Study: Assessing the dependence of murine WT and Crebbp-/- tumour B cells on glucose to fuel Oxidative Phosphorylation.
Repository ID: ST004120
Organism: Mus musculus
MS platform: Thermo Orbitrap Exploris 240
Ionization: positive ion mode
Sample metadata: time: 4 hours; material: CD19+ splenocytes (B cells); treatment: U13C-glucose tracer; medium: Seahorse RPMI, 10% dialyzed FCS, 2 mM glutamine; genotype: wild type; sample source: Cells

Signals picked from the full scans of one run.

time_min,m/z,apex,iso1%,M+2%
5.41,204.123,7.7e5,-,-
5.41,212.088,3.2e5,-,-
5.41,550.709,1.1e5,-,-
5.41,405.173,7.4e4,-,-
5.41,256.059,7.2e4,-,-
5.41,212.082,6.7e4,-,-
5.41,634.271,5.2e4,-,-
5.43,86.060,2.9e5,-,-
5.43,154.086,5.0e4,-,-
5.43,169.097,5.0e4,-,-
5.44,244.093,1.4e5,-,-
5.44,455.181,1.0e5,-,-
5.46,120.066,1.1e5,-,-
5.46,394.046,8.0e4,-,-
5.49,186.124,5.1e5,-,-
5.51,445.667,8.7e4,-,-
5.51,340.619,4.6e4,-,-
5.54,147.092,6.7e5,-,-
5.54,212.089,3.8e5,-,-
5.54,129.102,1.3e5,-,-
5.54,425.188,6.8e4,-,-
5.54,104.068,4.9e4,-,-
5.55,186.124,5.6e5,-,-
5.55,166.975,5.2e4,-,-
5.57,315.159,8.6e5,-,-
5.57,127.050,1.5e5,-,-
5.57,478.171,4.2e4,-,-
5.58,146.980,5.0e4,-,-
5.58,339.170,4.9e4,-,-
5.60,193.118,6.5e4,-,-
5.60,467.147,4.6e4,-,-
5.62,181.097,4.6e4,-,-
5.63,194.118,1.0e6,-,-
5.63,118.086,8.5e5,-,-
5.63,125.130,3.1e5,-,-
5.63,98.071,2.4e5,-,-
5.63,166.107,7.1e4,-,-
5.63,229.118,4.4e4,-,-
5.65,85.076,4.3e5,-,-
5.65,103.087,3.8e5,-,-
